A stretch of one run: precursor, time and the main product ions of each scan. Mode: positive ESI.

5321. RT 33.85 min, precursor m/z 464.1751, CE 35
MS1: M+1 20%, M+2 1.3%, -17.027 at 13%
Peak m/z|I(rel)
144.9422|7
162.8980|15
266.8104|3
270.8605|4
288.0670|3
303.0529|5
320.1261|15
320.9184|100
322.0424|9
338.2595|14
338.9241|89
339.9811|7
356.1581|5
428.9357|3
446.7662|8

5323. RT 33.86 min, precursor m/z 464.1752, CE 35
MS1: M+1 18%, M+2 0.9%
Peak m/z|I(rel)
144.9523|9
163.0565|18
266.9164|3
270.7125|4
288.2425|4
302.9911|7
320.1902|19
320.8896|100
338.2880|11
338.9525|75
356.1731|4
446.8799|5

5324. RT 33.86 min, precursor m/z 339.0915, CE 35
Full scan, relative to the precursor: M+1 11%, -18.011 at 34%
Peak m/z|I(rel)
127.0735|4
145.0573|5
159.0880|15
162.9301|17
176.9631|3
205.1037|11
251.1803|4
267.1483|3
285.0845|3
292.2975|3
293.2820|4
295.3554|7
303.3298|5
320.3321|28
321.1183|100

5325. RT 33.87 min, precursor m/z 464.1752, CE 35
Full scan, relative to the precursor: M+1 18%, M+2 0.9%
Peak m/z|I(rel)
144.9984|9
162.8792|24
163.9983|5
253.7987|3
271.0044|4
303.0717|8
303.9860|4
320.2601|18
320.9713|100
321.9373|53
338.3346|20
338.9794|84
339.9318|43
356.1578|5
428.8140|4
446.8292|6

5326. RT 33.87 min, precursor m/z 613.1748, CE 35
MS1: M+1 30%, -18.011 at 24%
Peak m/z|I(rel)
205.1826|4
448.2154|4
451.1410|5
475.2057|4
480.6820|3
483.4222|4
531.2603|7
559.3168|17
577.2916|68
594.5109|16
595.2615|100
596.3881|4

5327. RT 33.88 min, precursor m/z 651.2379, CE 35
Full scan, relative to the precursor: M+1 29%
Peak m/z|I(rel)
188.0294|42
189.0835|22
205.0567|100
206.1279|54
449.3694|10
521.5081|3
634.5843|4

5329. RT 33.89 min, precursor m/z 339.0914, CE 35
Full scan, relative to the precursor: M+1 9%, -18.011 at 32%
Peak m/z|I(rel)
126.8463|5
144.9775|5
158.9837|10
162.9718|15
176.8546|4
205.0744|14
251.1608|7
295.2466|4
303.1389|7
311.1788|3
319.8133|5
320.8947|100

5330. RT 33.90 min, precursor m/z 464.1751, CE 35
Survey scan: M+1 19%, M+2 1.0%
Peak m/z|I(rel)
144.9464|6
162.9731|15
252.9262|3
270.9920|4
288.0950|3
302.9192|6
320.1925|13
320.8954|95
321.9810|7
338.8570|100
339.9727|4
356.1150|4
428.9619|3
446.8853|6

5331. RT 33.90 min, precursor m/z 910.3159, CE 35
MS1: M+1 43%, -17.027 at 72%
Peak m/z|I(rel)
389.2161|71
524.4016|38
542.2435|31
572.2549|18
643.4504|7
662.3417|72
701.7437|72
705.1177|38
745.6448|12
747.4603|37
753.5840|14
774.4180|13
778.5992|29
780.3735|97
781.6375|60
788.1356|62
811.4677|77
839.4169|100
865.7979|15
874.2535|23

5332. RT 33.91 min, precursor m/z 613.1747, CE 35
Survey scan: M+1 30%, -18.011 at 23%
Peak m/z|I(rel)
324.3281|9
351.7732|3
417.4727|4
449.4915|4
450.2516|11
451.2655|5
454.7588|4
457.1353|4
475.0748|11
480.3112|4
492.3323|4
531.7564|4
553.6047|5
559.2490|13
569.0301|4
570.6968|5
575.5172|5
576.2593|4
577.3408|65
594.4258|17
595.2918|100
603.2728|3

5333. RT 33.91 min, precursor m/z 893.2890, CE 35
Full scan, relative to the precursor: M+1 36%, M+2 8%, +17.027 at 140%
Peak m/z|I(rel)
384.2611|37
393.3906|72
447.3063|30
472.4200|95
476.3040|19
505.0770|100
515.2260|34
586.4094|68
592.4323|87
645.0203|36
649.4706|27
716.3753|31
717.0347|13
720.1436|40
730.3474|11
731.5905|55
763.5682|25
803.2111|23
832.8184|62
874.1506|23
875.5429|15

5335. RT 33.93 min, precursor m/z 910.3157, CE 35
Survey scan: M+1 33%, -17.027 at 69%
Peak m/z|I(rel)
284.1207|37
358.2810|79
463.9404|50
602.2808|31
637.0876|19
648.9725|41
692.4329|53
704.7924|31
764.5555|65
778.4517|22
780.0864|40
797.9797|29
824.4278|29
829.2840|100
872.6321|67
879.6453|88
891.5917|91
892.7697|30

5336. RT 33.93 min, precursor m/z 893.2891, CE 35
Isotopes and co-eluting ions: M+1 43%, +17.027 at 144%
Peak m/z|I(rel)
324.9603|11
355.0941|40
358.2252|91
361.2078|68
445.9785|26
540.5201|36
544.0936|34
594.3922|80
626.0946|19
641.4736|45
680.4746|70
698.4129|47
711.9146|63
730.3597|100
763.3961|31
764.5034|40
839.2761|81
853.3149|51
874.4213|87

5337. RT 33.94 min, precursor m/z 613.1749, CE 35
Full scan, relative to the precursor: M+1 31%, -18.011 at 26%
Peak m/z|I(rel)
217.1737|3
286.9205|4
385.2582|6
393.1104|5
433.4493|5
450.3405|10
475.0922|10
482.0536|4
501.2779|6
513.3379|4
540.4221|5
541.3542|13
559.2216|13
569.2990|6
570.1595|5
577.1867|76
594.5522|37
595.3272|100

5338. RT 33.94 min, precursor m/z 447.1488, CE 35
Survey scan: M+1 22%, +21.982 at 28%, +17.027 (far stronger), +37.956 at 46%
Peak m/z|I(rel)
189.9701|7
198.8997|8
205.0717|22
231.2199|6
266.8936|7
285.0747|9
290.1489|8
298.9138|12
300.2372|8
306.9882|10
309.1930|8
317.1315|8
318.2873|22
325.2466|9
331.2203|7
339.0009|22
340.8664|8
342.1978|13
357.1038|41
381.7823|7
385.2156|100
391.0399|9
395.4815|6
403.2375|58
407.8466|8
410.3344|18
411.2901|26
416.0256|7
418.0591|11
424.8299|22
428.3103|68
429.3255|81
430.4068|15
436.7748|8
437.4446|16
438.2210|16

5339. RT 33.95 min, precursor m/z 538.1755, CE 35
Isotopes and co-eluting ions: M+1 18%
Peak m/z|I(rel)
165.0749|12
177.0973|6
180.9826|11
189.1180|14
207.0540|34
219.1448|14
222.9599|7
231.1457|27
237.0730|27
241.1018|6
243.0853|13
249.0570|49
261.0659|33
272.9313|9
279.0374|9
285.0607|40
301.2230|7
302.9103|22
327.0343|27
335.0534|8
345.1202|100
353.0961|72
358.9819|8
361.2275|9
362.2680|6
363.1006|21
377.1703|8
381.0377|24
388.7073|18
395.0272|6
406.1337|26
412.9677|8
431.0054|17
449.0860|24
467.1410|22
485.0561|27

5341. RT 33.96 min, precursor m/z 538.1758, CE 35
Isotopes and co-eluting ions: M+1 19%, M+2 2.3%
Peak m/z|I(rel)
165.0447|9
177.1328|10
181.0821|6
189.0992|13
207.1236|49
219.0359|17
222.9708|6
231.0806|21
237.0606|25
241.2066|6
243.1249|18
248.9760|54
261.1665|32
272.9018|10
279.0223|8
285.1178|34
302.8676|31
317.1057|7
327.0850|28
335.2031|7
345.0489|100
353.0406|68
361.3483|6
362.9056|28
377.0647|14
381.0392|20
388.8041|16
395.0867|8
406.0940|15
413.0831|9
431.1222|8
449.1751|28
466.9587|16
484.9050|27
520.3972|7
529.1384|11

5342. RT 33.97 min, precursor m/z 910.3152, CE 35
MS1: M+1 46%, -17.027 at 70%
Peak m/z|I(rel)
294.9117|18
357.2437|43
404.0063|9
429.0234|26
436.4234|5
455.4278|27
483.2108|11
511.3456|62
533.0947|12
559.3014|20
629.7159|80
683.8303|15
704.5469|32
706.3272|100
715.2319|20
759.1883|19
764.5167|13
774.2016|96
892.5913|50
895.3404|25

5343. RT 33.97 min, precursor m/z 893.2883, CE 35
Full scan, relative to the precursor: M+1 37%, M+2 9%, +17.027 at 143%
Peak m/z|I(rel)
326.7616|32
379.3137|40
495.2475|43
498.3625|39
504.3346|11
592.3215|66
623.3462|24
680.3006|24
686.4684|59
698.8022|12
735.1981|100
760.3834|8
761.5937|10
763.1378|28
807.3843|34
809.2813|39
812.5572|44
817.4260|16
867.7099|84
874.3691|16

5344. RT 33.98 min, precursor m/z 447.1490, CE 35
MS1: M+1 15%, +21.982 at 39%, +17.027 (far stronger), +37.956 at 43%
Peak m/z|I(rel)
205.1150|6
246.0567|6
255.0567|3
267.1575|4
271.7916|4
285.2639|8
309.2444|5
315.1317|10
316.8649|6
318.2355|6
330.9095|4
335.2096|6
339.2922|6
341.2435|4
354.2411|7
357.2112|25
358.2484|5
364.9216|5
367.9502|5
371.0619|4
377.3937|4
383.2014|6
385.2158|100
389.1560|7
401.3059|8
402.3749|5
403.1916|26
408.3855|6
411.2256|10
419.2463|5
424.2194|4
428.1545|12
429.2251|61
430.2439|4
431.4363|4
440.3276|10

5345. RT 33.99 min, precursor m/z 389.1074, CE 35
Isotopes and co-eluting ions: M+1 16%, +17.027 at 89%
Peak m/z|I(rel)
152.8758|7
165.1351|11
176.9839|4
207.0692|4
208.7949|3
211.1732|5
226.1575|5
227.0400|6
231.2760|4
249.0700|17
256.2840|4
277.2740|4
279.1537|5
301.1432|4
305.2872|17
312.8474|4
325.3355|6
339.2812|5
342.2549|5
343.2327|6
344.2458|5
345.1181|24
352.9912|60
355.7207|5
358.7186|6
362.3367|4
364.7599|7
370.3032|12
371.2434|100
372.2236|10
375.2921|4
380.6804|6

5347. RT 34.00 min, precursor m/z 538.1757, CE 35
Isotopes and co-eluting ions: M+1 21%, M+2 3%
Peak m/z|I(rel)
165.0260|17
177.0502|8
181.1018|8
188.8842|13
207.0882|44
219.1183|14
223.0313|7
230.9942|30
237.0478|31
241.1461|10
243.0171|20
249.1248|46
261.1472|37
272.9296|8
279.1573|7
284.9731|34
303.1036|17
317.0688|11
327.1374|30
335.1697|14
345.1111|100
353.0009|80
358.7850|16
363.0284|35
377.2004|10
380.9368|16
388.8738|17
395.2162|12
398.1105|8
406.1306|19
412.9979|11
418.9928|6
431.1538|12
449.0922|21
467.1408|19
485.0558|28

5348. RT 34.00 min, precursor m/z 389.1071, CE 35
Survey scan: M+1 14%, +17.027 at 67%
Peak m/z|I(rel)
165.1330|4
203.1428|3
207.1004|9
231.2135|8
249.1116|14
255.1152|4
259.1268|5
268.1672|3
305.2536|14
307.1108|5
313.0443|3
318.9064|4
329.1494|3
335.0135|3
343.0902|4
344.1337|4
345.1366|13
352.9921|28
360.3260|3
371.1184|100
380.0923|13

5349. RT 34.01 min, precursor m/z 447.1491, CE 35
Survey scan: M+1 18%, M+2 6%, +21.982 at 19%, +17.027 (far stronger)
Peak m/z|I(rel)
205.0294|5
219.1000|3
267.2350|6
271.2730|4
272.3013|4
278.2149|4
281.1740|3
284.8547|6
290.3634|4
297.7720|4
299.2017|5
306.1815|3
307.1373|7
309.3085|4
315.1591|7
317.1852|13
318.0444|5
339.0082|21
343.3707|6
353.2690|3
357.2270|13
361.2254|4
372.2404|5
383.3020|5
385.2259|100
392.0837|3
399.7144|4
402.1592|9
403.2937|30
404.2125|3
409.9781|7
428.2696|32
429.2030|57
437.4182|5

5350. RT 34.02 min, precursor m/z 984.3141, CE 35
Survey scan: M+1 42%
Peak m/z|I(rel)
477.6615|33
593.4595|21
766.5338|11
800.0964|45
807.3694|45
808.2610|13
822.5237|19
851.4575|100
965.6416|56
966.4246|18
973.0520|75

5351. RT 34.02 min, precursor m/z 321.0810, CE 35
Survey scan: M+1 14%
Peak m/z|I(rel)
96.9940|7
99.0936|5
127.0018|28
144.9866|37
149.1588|4
159.0163|6
162.8386|100
176.9423|3
208.8258|9
237.0893|4
250.3036|3
251.1160|4
260.1463|3
261.0360|7
265.1117|4
272.0842|6
275.1836|24
277.2014|11
278.1801|3
284.9626|15
289.7116|7
292.9941|10
298.1487|11
302.3458|10
303.1880|52
312.0104|50
312.7403|26

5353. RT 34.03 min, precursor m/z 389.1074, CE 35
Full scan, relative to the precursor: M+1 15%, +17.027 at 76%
Peak m/z|I(rel)
165.0586|5
204.7859|4
207.1588|16
210.9303|5
249.1728|13
300.2105|4
305.3650|12
308.1707|3
323.0007|5
327.3560|4
330.9797|4
335.2169|5
343.2080|9
345.1620|4
352.9974|28
359.2078|6
371.1425|100
380.3546|4

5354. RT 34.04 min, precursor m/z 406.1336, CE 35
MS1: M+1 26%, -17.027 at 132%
Peak m/z|I(rel)
132.9648|4
164.9684|30
189.0156|32
207.0253|75
230.9970|20
248.1634|15
249.1285|65
266.0020|13
316.9891|5
335.0313|19
353.0148|100
361.2138|4
371.0069|4
388.1667|5
388.9283|7

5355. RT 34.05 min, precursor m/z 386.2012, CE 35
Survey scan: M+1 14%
Peak m/z|I(rel)
114.9665|7
163.0352|6
229.7925|5
236.2255|4
236.9609|37
295.0270|100
299.2881|6
340.3327|5
342.2175|6
345.8658|3
365.3822|5
377.2942|14

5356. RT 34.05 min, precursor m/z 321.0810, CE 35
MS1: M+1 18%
Peak m/z|I(rel)
117.0465|5
126.9694|40
145.0107|47
145.9354|4
146.9501|3
159.0026|6
162.8441|100
176.8950|3
200.9426|6
205.0515|6
217.2395|7
231.2046|7
231.9437|6
236.1537|7
241.7562|3
254.8155|5
260.1466|10
261.0063|7
265.2929|5
275.2070|6
276.1334|6
277.1492|14
284.8867|46
289.2374|9
290.2109|4
298.0038|5
300.2027|5
302.1975|8
303.0967|75
303.8924|16
312.1679|56
312.7853|26

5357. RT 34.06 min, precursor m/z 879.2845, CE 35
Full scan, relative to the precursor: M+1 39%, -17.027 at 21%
Peak m/z|I(rel)
431.7947|11
433.3099|21
447.0143|23
448.4939|22
455.4688|9
541.3351|32
572.5958|7
584.6623|13
592.3552|42
595.1719|78
619.1219|33
694.8212|46
702.4163|16
703.4722|35
716.4368|55
746.4663|24
748.9241|100
825.3431|12
860.9446|23
861.6867|11

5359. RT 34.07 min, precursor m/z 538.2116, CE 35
Peak m/z|I(rel)
165.0762|9
177.1241|10
181.0532|7
189.0123|13
207.0271|41
219.1512|11
231.0636|33
237.1439|25
241.0771|10
243.1436|18
248.9862|51
261.1528|37
272.9979|7
279.1616|13
285.0244|35
302.2512|9
303.0325|20
312.9712|40
317.0599|8
327.1110|35
345.0804|100
353.0115|79
358.3898|26
358.9907|81
363.1305|34
377.1282|9
380.8973|29
388.9639|14
394.8959|10
398.1472|8
406.1139|22
413.2449|8
430.9980|14
449.1789|20
467.1597|16
484.9559|32

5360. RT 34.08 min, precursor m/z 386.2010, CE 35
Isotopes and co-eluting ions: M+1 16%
Peak m/z|I(rel)
114.9775|9
145.0711|5
207.0333|10
236.7755|24
241.0358|5
254.0561|3
258.1063|4
258.8875|44
294.8469|100
340.3651|4
342.2711|7
367.0573|5
368.0830|21
368.8521|42
377.3136|5

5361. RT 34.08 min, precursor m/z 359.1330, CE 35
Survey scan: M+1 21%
Peak m/z|I(rel)
151.1003|6
153.0378|8
161.0588|5
169.0454|7
181.0263|7
182.0272|3
313.0012|100
323.2557|5
341.1984|28
342.3429|3
350.1694|4

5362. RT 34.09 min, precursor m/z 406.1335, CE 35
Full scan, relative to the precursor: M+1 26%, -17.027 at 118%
Peak m/z|I(rel)
133.0156|4
165.0551|29
189.0534|31
207.0950|66
231.0204|18
248.1316|12
249.1435|66
266.1014|13
317.1062|5
334.9518|16
353.0529|100
370.8639|3
388.9949|6

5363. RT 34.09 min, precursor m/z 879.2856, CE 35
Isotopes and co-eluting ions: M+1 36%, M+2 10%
Peak m/z|I(rel)
267.0603|11
345.1739|11
407.2819|23
472.0642|22
478.3491|16
562.1908|39
569.0945|10
587.2336|30
609.3728|14
679.2982|46
705.1807|9
716.3288|39
717.2255|12
732.5161|9
735.5496|12
746.2342|21
746.9163|15
750.5114|51
771.4323|30
793.4925|48
798.6662|37
834.3825|20
846.7068|100
860.3123|44

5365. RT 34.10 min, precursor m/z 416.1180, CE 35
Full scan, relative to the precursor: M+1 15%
Peak m/z|I(rel)
195.0473|7
207.1455|3
236.1717|4
249.1544|21
250.2018|6
251.1177|3
254.0421|100
284.1118|9
298.1736|4
325.2365|11
340.2235|4
344.9769|23
354.4128|5
362.2240|12
363.0863|6
369.4096|3
371.1523|6
373.2880|3
379.3730|12
380.4123|14
381.1803|12
397.2190|25
398.1852|14
399.4765|5
406.8553|7
407.8483|5

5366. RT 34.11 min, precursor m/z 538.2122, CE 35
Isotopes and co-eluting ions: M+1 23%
Peak m/z|I(rel)
164.9312|7
169.0378|6
177.1204|7
181.1555|5
189.0529|11
207.0996|29
219.1213|6
231.1012|15
237.0683|18
241.0053|4
243.2013|10
248.9938|28
261.0352|23
285.1031|16
302.8662|20
312.3475|4
313.0093|37
326.9735|23
335.1591|6
345.0621|72
353.0774|52
358.1176|20
358.8818|100
363.1647|15
376.7145|4
381.0566|11
388.7842|12
395.0903|6
406.1605|12
412.9734|5
431.1381|6
449.0818|15
467.0992|11
484.9921|23
495.2605|5
520.3240|11

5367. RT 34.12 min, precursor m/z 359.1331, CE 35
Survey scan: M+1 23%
Peak m/z|I(rel)
151.0211|6
152.9523|7
169.0367|9
181.0380|6
294.7531|6
313.1634|100
323.0841|6
340.3788|14
341.1902|29
349.7870|3
350.7477|4

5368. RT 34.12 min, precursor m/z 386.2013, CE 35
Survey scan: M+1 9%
Peak m/z|I(rel)
114.9460|9
150.1146|3
163.0100|5
206.8192|10
236.8676|28
254.0114|3
258.1205|7
258.7415|32
294.0288|4
294.9819|100
342.2074|8
368.2307|26
368.8626|33
377.1985|3

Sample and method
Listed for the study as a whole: Petroselinum crispum, blank sample
Instrument: LTQ-FT (Thermo Fisher Scientific)
This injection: organism: Petroselinum crispum; tissue: root; treatment: cultivation shelf grown
Dataset: LC-MS analysis of parsley
Repository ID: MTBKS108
